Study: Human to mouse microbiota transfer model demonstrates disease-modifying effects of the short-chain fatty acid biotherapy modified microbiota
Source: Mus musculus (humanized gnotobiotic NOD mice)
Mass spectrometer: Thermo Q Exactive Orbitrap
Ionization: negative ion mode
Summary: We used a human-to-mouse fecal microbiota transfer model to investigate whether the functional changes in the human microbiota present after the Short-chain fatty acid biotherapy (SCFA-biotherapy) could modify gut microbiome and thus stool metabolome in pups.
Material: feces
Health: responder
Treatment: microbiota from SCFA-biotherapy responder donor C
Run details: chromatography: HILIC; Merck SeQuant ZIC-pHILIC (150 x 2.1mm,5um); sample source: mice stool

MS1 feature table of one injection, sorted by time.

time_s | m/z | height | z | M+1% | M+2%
709 | 416.2142 | 3.0e5 | - | - | -
709 | 289.0564 | 2.8e5 | - | - | -
710 | 225.0991 | 1.3e6 | - | - | -
710 | 319.1146 | 7.9e5 | - | - | -
710 | 453.1503 | 3.2e5 | - | - | -
710 | 326.0600 | 2.8e5 | - | - | -
711 | 276.1085 | 6.5e5 | - | - | -
711 | 123.0451 | 3.7e5 | - | - | -
711 | 368.0980 | 2.6e5 | - | - | -
712 | 373.1729 | 7.5e5 | - | - | -
712 | 226.0389 | 4.1e5 | - | - | -
712 | 345.0977 | 3.3e5 | - | - | -
712 | 228.9844 | 2.5e5 | - | - | -
713 | 220.0395 | 1.6e6 | - | - | -
713 | 220.0614 | 5.8e5 | - | - | -
714 | 299.0998 | 2.5e6 | 1 | 14 | -
714 | 218.0666 | 9.5e5 | - | - | -
714 | 290.1222 | 4.7e5 | - | - | -
714 | 159.0662 | 3.6e5 | - | - | -
714 | 152.9958 | 3.2e5 | - | - | -
715 | 279.1346 | 2.9e5 | - | - | -
715 | 301.0353 | 2.9e5 | - | - | -
715 | 252.0492 | 2.8e5 | - | - | -
715 | 307.0472 | 2.6e5 | - | - | -
715 | 387.1882 | 2.6e5 | - | - | -
716 | 292.1060 | 1.8e6 | 1 | 13 | -
716 | 170.5617 | 3.5e5 | - | - | -
716 | 364.1140 | 3.2e5 | - | - | -
716 | 277.0383 | 3.0e5 | - | - | -
716 | 290.1152 | 2.7e5 | - | - | -
716 | 323.1247 | 2.5e5 | - | - | -
717 | 251.0772 | 1.5e6 | - | - | -
717 | 374.0706 | 4.9e5 | - | - | -
717 | 250.0385 | 4.8e5 | - | - | -
717 | 311.1366 | 3.5e5 | - | - | -
717 | 181.0637 | 3.2e5 | - | - | -
718 | 209.0665 | 1.3e6 | - | - | -
718 | 221.0233 | 7.3e5 | - | - | -
718 | 213.0769 | 3.5e5 | - | - | -
718 | 351.0888 | 2.8e5 | - | - | -
